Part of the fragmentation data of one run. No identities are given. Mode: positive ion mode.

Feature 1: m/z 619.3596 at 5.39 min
148.0773  15
180.1065  16
202.0890  58
315.1757  100
316.1797  20
327.1763  34
478.0001  8
540.0191  24
558.0275  8
619.3608  31

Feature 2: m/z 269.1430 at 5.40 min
105.0360  14
110.9778  9
144.9833  8
201.0492  8
215.0283  9
219.0593  14
237.0695  17
249.1522  21
267.1641  100
269.1414  24

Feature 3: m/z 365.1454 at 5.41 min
93.0727  7
234.1048  8
243.1085  7
245.0757  8
251.1335  7
264.1644  8
363.1878  12
363.2233  46
363.3097  8
365.1461  100

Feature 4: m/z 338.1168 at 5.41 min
138.0949  6
180.1066  100
181.1095  8
206.0552  16
224.0656  25
242.0760  41
319.2817  9
335.2268  15
336.2321  36
338.1170  6

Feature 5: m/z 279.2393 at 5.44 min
81.0704  10
91.0561  8
93.0715  10
95.0878  11
105.0739  6
109.1047  9
121.1054  9
135.1203  8
145.1048  9
277.1845  100

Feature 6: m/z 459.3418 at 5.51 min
127.1142  1
149.0649  1
233.0841  3
261.1167  2
353.2094  2
371.2136  2
399.0902  1
457.2732  4
457.3230  9
459.3412  100

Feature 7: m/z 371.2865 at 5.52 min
123.0858  3
133.1081  3
149.0649  6
153.0949  4
157.0223  3
233.0783  4
335.1984  7
353.2105  8
369.2703  11
371.2869  100

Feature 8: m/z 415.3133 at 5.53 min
119.0868  2
217.0860  2
335.1982  10
353.2085  15
354.2127  3
371.2200  11
389.2353  2
413.2408  5
413.2982  8
415.3141  100

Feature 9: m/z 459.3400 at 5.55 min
131.0523  1
149.0631  1
233.0867  3
261.1177  2
319.1193  1
399.0810  1
457.2206  2
457.2695  4
457.3252  12
459.3411  100

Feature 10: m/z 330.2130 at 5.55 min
81.0728  5
95.0888  6
105.0360  11
109.1043  4
149.0648  38
150.0686  5
247.0948  5
265.2230  6
328.2614  4
330.2138  100

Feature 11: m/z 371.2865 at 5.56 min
147.0483  4
149.0625  6
201.1689  3
245.0786  4
247.0919  4
301.1818  4
353.2105  5
369.2122  4
369.2699  12
371.2874  100

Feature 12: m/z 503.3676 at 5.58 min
208.1395  2
233.0840  2
261.1170  7
262.1216  2
265.1486  2
267.1646  2
345.2132  2
501.3034  9
501.3467  11
503.3683  100

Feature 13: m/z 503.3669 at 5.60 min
261.1144  5
262.1181  2
267.1640  2
399.1629  2
417.1745  2
435.1842  1
485.3447  1
501.2982  7
501.3462  11
503.3681  100

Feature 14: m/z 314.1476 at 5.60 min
105.0369  38
149.0639  100
150.0683  8
213.0487  9
227.0662  14
231.0612  15
245.0755  23
249.0705  9
263.0875  11
312.3333  8

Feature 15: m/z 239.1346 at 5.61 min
77.0399  5
95.0503  7
105.0368  100
106.0426  4
163.0802  16
179.0060  5
189.0497  5
215.0294  6
233.1105  4
239.1366  4

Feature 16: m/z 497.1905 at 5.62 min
133.0892  2
157.0892  2
233.0845  23
234.0895  3
261.1163  12
305.1093  2
381.1041  20
382.1091  8
495.3030  3
497.1909  100

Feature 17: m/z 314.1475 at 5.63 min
81.0716  8
105.0364  30
107.0891  7
149.0635  100
150.0670  11
231.0609  10
245.0782  13
249.0723  9
263.0899  11
312.3356  7

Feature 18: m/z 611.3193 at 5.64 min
211.0988  7
227.1340  8
279.1469  6
337.1131  10
365.1468  7
423.2088  20
437.2268  11
609.3102  6
609.3568  7
611.3193  100

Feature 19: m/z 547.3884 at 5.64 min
125.0977  1
233.0850  4
337.1152  18
338.1166  6
429.2716  2
431.2909  3
433.3032  2
544.3495  2
545.3630  23
547.3929  100

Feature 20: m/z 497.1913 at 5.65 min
129.0565  2
133.0890  2
233.0847  27
234.0885  5
261.1181  7
277.0775  5
381.1057  25
382.1071  6
495.3117  2
497.1914  100

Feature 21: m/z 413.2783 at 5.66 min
195.1297  3
229.0804  3
263.0847  5
335.1982  4
351.1929  5
353.2068  5
369.2061  4
371.2187  6
411.2696  4
413.2809  100

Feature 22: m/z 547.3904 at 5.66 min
233.0882  4
261.1173  2
337.1133  24
338.1187  5
429.2715  2
431.2899  2
489.3287  1
544.3467  3
545.3649  27
547.3933  100

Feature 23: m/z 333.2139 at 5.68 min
93.0713  13
95.0897  11
105.0369  28
149.0641  100
150.0666  19
205.0892  9
223.1003  10
259.0910  14
331.1998  14
333.2127  67

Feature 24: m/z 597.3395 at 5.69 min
125.0999  4
211.0990  4
227.1347  7
337.1135  6
409.2303  22
410.2352  5
437.2263  9
594.3548  3
595.3600  36
597.3414  100

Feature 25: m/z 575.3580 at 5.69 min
125.0990  41
171.1068  33
189.1173  49
227.1353  63
245.1447  26
261.1174  64
337.1149  100
365.1481  25
369.2380  32
387.2488  49

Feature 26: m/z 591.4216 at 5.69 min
171.1096  3
189.1171  4
227.1342  8
245.1477  4
337.1148  7
369.2364  4
387.2453  3
588.4068  3
589.4059  20
591.4229  100

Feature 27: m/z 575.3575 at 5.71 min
125.0993  44
171.1065  37
189.1178  67
227.1351  72
261.1167  54
337.1144  100
365.1456  29
369.2373  38
387.2476  52
415.2445  30

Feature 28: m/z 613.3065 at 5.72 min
227.1348  31
263.0881  26
301.1058  25
337.1140  19
425.1960  100
426.1989  34
453.1916  31
471.1969  18
611.3506  29
613.3079  95

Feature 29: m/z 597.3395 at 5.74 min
211.1013  6
283.1553  7
337.1141  18
338.1196  6
409.2305  22
437.2051  37
438.2100  8
594.3922  9
595.3601  100
597.3437  88

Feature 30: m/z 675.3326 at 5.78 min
337.1157  3
365.1464  6
437.2061  100
438.2100  30
439.2129  4

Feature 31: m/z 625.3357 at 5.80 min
211.1007  5
227.1346  3
437.2261  20
438.2296  4
478.0036  5
540.0218  11
558.0331  4
622.0458  100
623.0493  24
625.3358  63

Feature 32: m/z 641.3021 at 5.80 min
227.1350  52
245.0774  12
263.0879  23
415.1752  12
437.2036  9
453.1925  74
454.1967  19
471.2034  38
472.2085  11
641.3026  100

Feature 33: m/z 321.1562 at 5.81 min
125.1000  12
171.0378  10
189.0509  20
209.0549  16
215.0318  9
227.0663  45
245.0775  100
246.0800  10
263.0887  50
319.1959  13

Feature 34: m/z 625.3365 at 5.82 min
211.1006  4
227.1342  4
437.2265  15
438.2318  3
478.0026  6
540.0217  13
558.0352  5
622.0460  100
623.0488  26
625.3370  51

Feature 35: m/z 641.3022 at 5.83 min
227.1348  59
245.0767  16
263.0885  31
337.1151  25
415.1770  14
453.1912  89
454.1969  23
471.2014  39
472.2082  12
641.3014  100

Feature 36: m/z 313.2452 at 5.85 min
81.0732  7
105.0362  40
107.0883  9
121.1050  6
133.1060  12
147.1207  8
149.0643  100
179.1475  9
277.2239  7
295.2359  9

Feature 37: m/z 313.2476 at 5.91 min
95.0878  12
105.0369  47
105.0738  7
107.0890  7
133.1052  7
147.1222  7
149.0649  100
150.0681  12
179.1490  8
277.2274  8

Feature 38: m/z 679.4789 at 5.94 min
337.1155  62
338.1190  14
365.1477  100
365.2050  6
365.2407  14
366.1505  26
367.2195  12
619.2452  5
677.4628  12
679.4806  72

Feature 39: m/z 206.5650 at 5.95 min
56.9680  9
77.0409  17
95.0529  16
105.0386  97
106.0412  7
117.0047  11
160.9975  26
179.0076  60
197.0196  100
198.0229  7

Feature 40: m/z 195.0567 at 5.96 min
77.0418  27
95.0530  25
105.0392  100
107.0506  7
117.0061  7
135.0495  9
160.9975  18
165.9995  4
179.0081  40
184.0150  8

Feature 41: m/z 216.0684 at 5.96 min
77.0414  14
95.0524  20
105.0379  100
106.0420  5
117.0048  6
160.9967  29
166.0004  4
179.0089  53
197.0197  94
198.0221  4

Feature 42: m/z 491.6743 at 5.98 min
105.0376  44
149.0658  68
215.0315  11
285.0759  9
334.1097  100
335.1126  13
371.0949  15
389.1057  10
475.1245  34
476.1280  10

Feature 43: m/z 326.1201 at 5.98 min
77.0422  4
95.0526  5
105.0375  87
106.0418  6
149.0654  100
150.0688  9
181.0428  6
199.0535  14
225.0687  11
303.0825  5

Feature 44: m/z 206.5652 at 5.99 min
77.0413  15
95.0517  16
105.0381  100
106.0406  8
117.0045  5
160.9970  16
179.0088  50
184.0091  4
197.0201  91
198.0236  6

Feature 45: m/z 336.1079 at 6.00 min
105.0376  100
106.0410  8
149.0657  84
150.0689  12
160.9977  13
179.0086  27
197.0202  46
215.0313  69
267.0650  7
285.0757  9

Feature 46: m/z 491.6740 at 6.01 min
105.0374  45
149.0656  68
215.0310  11
285.0758  9
334.1094  100
335.1121  14
371.0945  15
389.1052  10
475.1241  35
476.1277  10

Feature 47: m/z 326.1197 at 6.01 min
95.0523  4
105.0373  82
106.0414  8
149.0654  100
150.0687  8
181.0422  6
199.0529  15
207.0582  4
225.0705  9
303.0829  6

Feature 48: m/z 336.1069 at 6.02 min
105.0376  100
106.0411  9
149.0655  82
150.0690  12
160.9973  12
179.0088  27
197.0197  47
215.0310  66
267.0644  8
285.0752  8

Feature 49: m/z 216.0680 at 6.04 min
77.0413  9
95.0521  15
105.0378  98
106.0416  4
117.0049  7
160.9975  26
165.9988  3
179.0082  59
197.0195  100
198.0228  3

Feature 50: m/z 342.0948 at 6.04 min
105.0373  100
106.0413  10
149.0650  53
150.9895  15
163.0818  16
195.0178  7
212.9922  13
215.0299  8
239.0092  19
283.0370  14

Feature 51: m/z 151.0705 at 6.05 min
77.0414  23
95.0525  30
105.0387  100
106.0420  12
149.0649  13

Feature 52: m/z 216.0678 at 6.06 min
56.9688  3
77.0410  10
95.0520  15
105.0372  100
106.0399  7
117.0040  6
160.9964  23
179.0073  49
184.0121  4
197.0191  97

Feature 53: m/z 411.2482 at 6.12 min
149.0651  3
245.0780  3
247.0914  3
247.1295  3
263.0904  4
351.1991  4
369.2054  3
371.2239  4
373.2255  4
411.2479  100

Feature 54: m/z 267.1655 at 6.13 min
105.0378  10
144.9956  5
163.0079  8
179.0088  7
197.0206  20
201.0539  5
215.0287  23
249.1539  21
265.1475  12
267.1653  100

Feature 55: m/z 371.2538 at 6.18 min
105.0350  25
125.0995  24
149.0638  100
245.0795  40
301.1033  20
337.2129  44
355.2274  80
369.1981  17
369.2163  19
369.2720  86

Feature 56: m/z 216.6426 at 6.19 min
105.0373  53
109.1053  16
115.0140  13
160.9981  19
179.0085  43
186.1164  18
187.1252  16
189.0502  27
197.0190  75
215.0290  100

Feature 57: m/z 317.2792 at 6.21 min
81.0726  7
95.0889  11
97.1047  5
105.0367  38
107.0890  5
109.1042  10
133.1062  6
147.1204  5
149.0648  100
150.0689  8

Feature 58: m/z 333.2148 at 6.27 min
95.0892  8
105.0373  38
149.0646  100
150.0674  17
215.0292  9
229.0824  17
233.0780  20
247.0949  29
250.9489  8
333.2121  13

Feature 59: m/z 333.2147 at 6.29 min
105.0374  26
149.0647  100
150.0693  7
229.0822  11
231.0623  7
233.0757  9
247.0951  22
249.0760  10
331.1982  7
333.2161  19

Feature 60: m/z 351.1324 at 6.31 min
215.0700  9
229.0802  9
233.0748  12
247.0993  15
261.1108  8
311.1969  12
329.2084  16
349.2073  17
349.2470  12
351.1315  100

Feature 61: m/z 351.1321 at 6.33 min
95.0893  4
123.0832  5
229.0830  4
247.0917  5
277.1440  8
311.2000  9
329.2118  8
335.2092  4
349.2084  8
351.1312  100

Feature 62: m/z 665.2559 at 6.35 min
329.2099  3
337.1163  78
338.1200  15
351.1321  100
352.1352  27
353.1385  4
663.4424  4

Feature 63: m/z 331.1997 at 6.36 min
105.0366  31
119.0543  30
149.0654  100
150.0669  10
163.0802  40
197.0208  5
247.0931  4
311.1987  8
329.2116  20
331.1995  23

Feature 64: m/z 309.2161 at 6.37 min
107.0912  4
123.0475  13
179.1131  8
193.1297  100
194.1320  7
207.1441  5
249.1920  4
277.1436  5
293.1961  4
307.1584  7

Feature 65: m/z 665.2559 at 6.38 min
337.1161  78
338.1190  18
351.1320  100
352.1363  24
371.2247  5
663.3577  3
663.4507  13

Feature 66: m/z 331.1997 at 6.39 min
105.0375  36
119.0528  10
128.1106  20
149.0648  100
150.0693  8
156.1438  15
163.0839  14
311.2039  14
329.2137  13
331.2017  37

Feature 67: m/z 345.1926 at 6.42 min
105.0377  72
123.1220  8
163.0817  66
191.0659  9
209.0775  14
215.0512  13
233.0653  11
289.1297  62
343.2458  7
345.1934  100

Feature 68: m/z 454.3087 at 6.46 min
155.0161  16
282.2887  17
313.2852  100
314.2886  24
365.1796  13
387.1651  14
405.1739  37
423.1849  17
451.2467  13
451.2834  13

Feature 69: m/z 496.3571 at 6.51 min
86.0995  5
104.1110  20
125.0048  7
184.0803  100
185.0852  4
261.1196  7
313.2835  4
405.1756  6
493.3378  6
496.3558  17

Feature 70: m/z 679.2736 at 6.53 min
337.1170  100
338.1205  19
365.1492  60
366.1528  14

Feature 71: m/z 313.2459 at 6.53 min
105.0368  35
125.0648  3
149.0652  100
150.0689  4
197.0200  4
215.0302  4
311.1994  3
313.2452  14

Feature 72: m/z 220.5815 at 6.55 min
77.0410  13
95.0521  11
105.0377  75
117.0068  10
160.9966  16
179.0081  38
197.0202  71
198.0235  8
215.0303  100
216.0304  6

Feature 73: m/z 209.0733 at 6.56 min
77.0398  10
84.9625  8
95.0533  16
105.0384  100
105.0761  6
149.0656  15
160.9971  11
174.9905  6
179.0084  17
197.0193  52

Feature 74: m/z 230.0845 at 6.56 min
77.0410  6
95.0527  8
105.0380  61
117.0049  4
160.9975  16
179.0082  37
197.0202  72
215.0309  100
216.0346  4

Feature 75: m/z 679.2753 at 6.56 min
337.1174  100
338.1210  20
365.1494  60
366.1522  15

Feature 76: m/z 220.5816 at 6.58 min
77.0405  9
95.0524  12
105.0381  89
106.0408  7
117.0041  9
160.9977  16
179.0099  45
197.0197  71
215.0306  100
217.0869  6

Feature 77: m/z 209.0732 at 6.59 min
77.0418  15
84.9624  12
95.0531  22
105.0377  100
117.0060  8
149.0651  30
160.9980  21
179.0083  28
193.0441  7
197.0199  59

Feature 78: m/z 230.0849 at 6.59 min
77.0414  7
95.0530  10
105.0382  63
117.0061  5
160.9974  16
179.0087  39
197.0199  60
198.0227  4
215.0309  100
216.0329  5

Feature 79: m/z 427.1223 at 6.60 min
105.0373  100
160.9978  10
163.0823  44
179.0080  27
197.0199  37
215.0314  63
365.1498  35
399.1249  17
419.1894  10
427.1239  52

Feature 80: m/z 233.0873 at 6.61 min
77.0420  6
95.0527  14
105.0373  68
106.0422  6
160.9977  19
179.0083  38
197.0195  69
198.0247  7
215.0310  100
216.0344  8

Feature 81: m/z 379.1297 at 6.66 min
105.0377  68
163.0821  100
164.0837  13
317.1415  10
319.2054  8
326.1495  14
335.1550  13
337.2192  46
355.2327  13
377.2758  13

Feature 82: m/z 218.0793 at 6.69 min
77.0419  7
95.0530  14
105.0384  75
117.0057  8
150.9923  12
160.9986  15
169.0011  5
179.0094  46
197.0196  60
215.0314  100

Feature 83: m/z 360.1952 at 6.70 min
105.0377  100
106.0412  7
163.0824  95
164.0858  9
179.0092  7
197.0206  11
215.0318  16

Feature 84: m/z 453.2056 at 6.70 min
105.0376  12
163.0821  6
215.0314  5
331.1643  24
332.1716  6
337.2175  4
419.1939  3
450.3029  4
451.3220  3
453.2075  100

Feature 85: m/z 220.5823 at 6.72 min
77.0425  9
95.0537  12
105.0381  87
117.0045  5
160.9983  20
179.0100  46
197.0209  82
198.0235  5
215.0315  100
216.0361  8

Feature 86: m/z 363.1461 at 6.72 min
95.0532  4
105.0378  100
106.0417  12
160.9980  5
163.0824  49
164.0861  13
179.0092  12
197.0204  19
215.0315  31
243.1101  9

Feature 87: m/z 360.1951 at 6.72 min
105.0378  100
106.0414  7
160.9990  3
163.0825  94
164.0857  8
179.0096  7
197.0207  12
215.0319  18

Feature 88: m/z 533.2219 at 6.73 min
105.0378  90
163.0824  100
215.0326  13
301.1223  29
362.1433  93
399.1282  47
400.1305  12
503.1584  89
504.1607  29
521.1694  31

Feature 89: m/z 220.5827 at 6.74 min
77.0415  8
95.0531  13
105.0387  81
117.0062  4
160.9978  18
179.0100  41
197.0208  67
198.0249  7
215.0323  100
216.0368  7

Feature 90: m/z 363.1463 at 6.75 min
95.0529  4
105.0379  100
106.0414  14
160.9987  4
163.0825  47
164.0863  15
179.0098  10
197.0207  22
215.0320  32
243.1100  10

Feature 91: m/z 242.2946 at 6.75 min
77.0419  7
105.0384  74
106.0423  9
160.9982  18
179.0103  47
197.0210  73
198.0238  8
215.0327  100
233.0423  8
242.2947  7

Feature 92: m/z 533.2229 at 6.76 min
105.0379  88
163.0828  100
301.1224  33
362.1435  81
381.1172  16
399.1283  52
400.1314  14
503.1588  94
504.1622  28
521.1696  30

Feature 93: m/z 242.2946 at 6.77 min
77.0432  8
105.0385  87
106.0411  8
160.9987  21
179.0094  40
197.0211  69
215.0321  100
216.0355  12
233.0435  15
242.2963  11

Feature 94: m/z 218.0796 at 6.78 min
77.0426  11
95.0546  11
105.0389  76
117.0064  8
150.9899  7
160.9978  19
179.0097  34
197.0209  71
215.0324  100
216.0375  8

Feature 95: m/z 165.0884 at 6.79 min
77.0422  20
95.0527  26
105.0393  100
106.0433  8

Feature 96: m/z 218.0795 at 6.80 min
77.0430  8
95.0558  8
105.0384  80
117.0065  6
150.9893  8
160.9994  9
179.0091  43
197.0210  69
207.0640  6
215.0315  100

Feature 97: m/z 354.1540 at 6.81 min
105.0380  100
106.0415  15
163.0838  33
197.0217  7
199.0547  5
215.0334  6
327.1963  7
337.2169  18
338.2236  5
345.2082  5

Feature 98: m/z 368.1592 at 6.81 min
105.0383  9
163.0823  4
243.1101  5
244.1136  7
365.1517  24
366.1548  100

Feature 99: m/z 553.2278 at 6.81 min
133.0927  12
163.0811  17
333.1086  35
337.2174  20
431.1858  20
550.0090  15
550.3478  13
551.3461  77
551.6775  57
553.2261  100

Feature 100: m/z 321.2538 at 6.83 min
95.0895  55
105.0372  100
147.0035  39
199.0513  32
215.0326  32
273.1502  84
299.1676  41
319.2058  67
319.2359  38
321.2513  37

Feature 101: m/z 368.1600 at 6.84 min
105.0386  8
243.1095  6
244.1121  5
365.1524  32
366.1542  100
368.1584  4

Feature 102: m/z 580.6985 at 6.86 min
89.0632  5
133.0920  9
177.1199  6
407.2208  5
451.2487  6
578.3896  12
578.6905  25
578.8892  6
579.0262  23
580.6970  100

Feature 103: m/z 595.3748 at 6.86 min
89.0631  5
133.0914  8
144.0838  4
177.1189  5
247.2153  6
407.2209  4
451.2464  5
593.3663  21
593.7020  17
595.3747  100

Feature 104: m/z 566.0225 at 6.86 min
89.0636  6
133.0919  10
177.1197  6
247.2158  5
451.2470  7
562.4247  6
563.4265  7
564.0154  31
564.3502  29
566.0219  100

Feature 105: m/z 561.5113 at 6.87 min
89.0634  14
133.0914  16
247.2174  11
307.2754  10
407.2204  12
419.4042  9
451.2469  12
543.4985  11
559.4025  26
561.5101  100

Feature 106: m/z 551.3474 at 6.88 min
89.0637  7
133.0915  9
177.1205  5
247.2171  5
407.2217  7
451.2492  7
495.2770  5
549.3422  40
549.6753  34
551.3469  100

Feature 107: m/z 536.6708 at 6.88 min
89.0637  7
133.0923  9
337.2202  6
407.2202  7
451.2518  8
534.3616  23
534.6638  50
534.8629  12
534.9983  43
536.6702  100

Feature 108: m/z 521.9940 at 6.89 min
89.0637  8
133.0916  11
251.0914  8
407.2202  7
451.2507  10
518.3962  7
519.3996  20
519.9889  85
520.3228  63
521.9945  100

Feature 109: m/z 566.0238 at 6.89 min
89.0636  7
133.0919  9
177.1205  6
407.2213  7
451.2497  7
562.4241  10
563.4268  15
564.0172  40
564.3516  38
566.0227  100

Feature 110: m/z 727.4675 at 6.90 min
89.0632  2
133.0922  5
144.0839  3
166.0985  2
177.1204  3
247.2181  3
291.2460  3
724.4575  4
724.9645  3
727.4673  100

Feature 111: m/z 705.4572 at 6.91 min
89.0639  2
133.0926  4
177.1214  2
247.2189  3
291.2465  2
337.2215  2
365.1557  3
702.4482  4
702.9502  3
705.4575  100

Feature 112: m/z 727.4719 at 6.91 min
133.0926  5
144.0845  3
166.0993  2
177.1214  3
247.2187  3
291.2475  2
724.4630  4
724.9670  3
725.4743  2
727.4722  100

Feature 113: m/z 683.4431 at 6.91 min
89.0643  2
133.0927  4
144.0846  2
177.1213  3
247.2183  3
291.2469  2
680.4336  4
680.9378  3
681.4389  2
683.4432  100

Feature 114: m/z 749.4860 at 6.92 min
89.0642  3
133.0927  5
144.0849  3
166.0996  2
177.1214  3
247.2183  3
291.2470  3
746.4764  3
746.9838  3
749.4861  100

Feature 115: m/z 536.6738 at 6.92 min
89.0646  7
133.0922  11
337.2230  15
407.2269  8
451.2528  9
534.3664  28
534.6673  52
534.8660  17
535.0038  42
536.6742  100

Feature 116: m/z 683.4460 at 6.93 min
89.0644  2
133.0934  4
144.0854  2
177.1222  2
247.2196  3
451.2548  2
680.4373  5
680.9402  3
681.4428  2
683.4466  100

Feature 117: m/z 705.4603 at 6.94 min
89.0649  2
133.0937  4
144.0857  2
177.1222  2
247.2197  3
291.2484  2
451.2541  2
702.4522  4
702.9536  3
705.4611  100

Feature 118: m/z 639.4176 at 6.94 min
133.0931  3
177.1227  2
247.2193  3
291.2498  2
407.2266  2
451.2540  2
636.4086  6
636.9099  4
637.4100  2
639.4174  100

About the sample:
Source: Homo sapiens
MS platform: impact
Study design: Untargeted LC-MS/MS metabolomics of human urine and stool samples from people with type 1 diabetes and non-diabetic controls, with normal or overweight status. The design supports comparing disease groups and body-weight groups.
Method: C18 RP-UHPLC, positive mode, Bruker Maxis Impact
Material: Urine
Study: SEED - Disease-associated microbial species, for disease diagnosis and preventionof Type I diabetes
MassIVE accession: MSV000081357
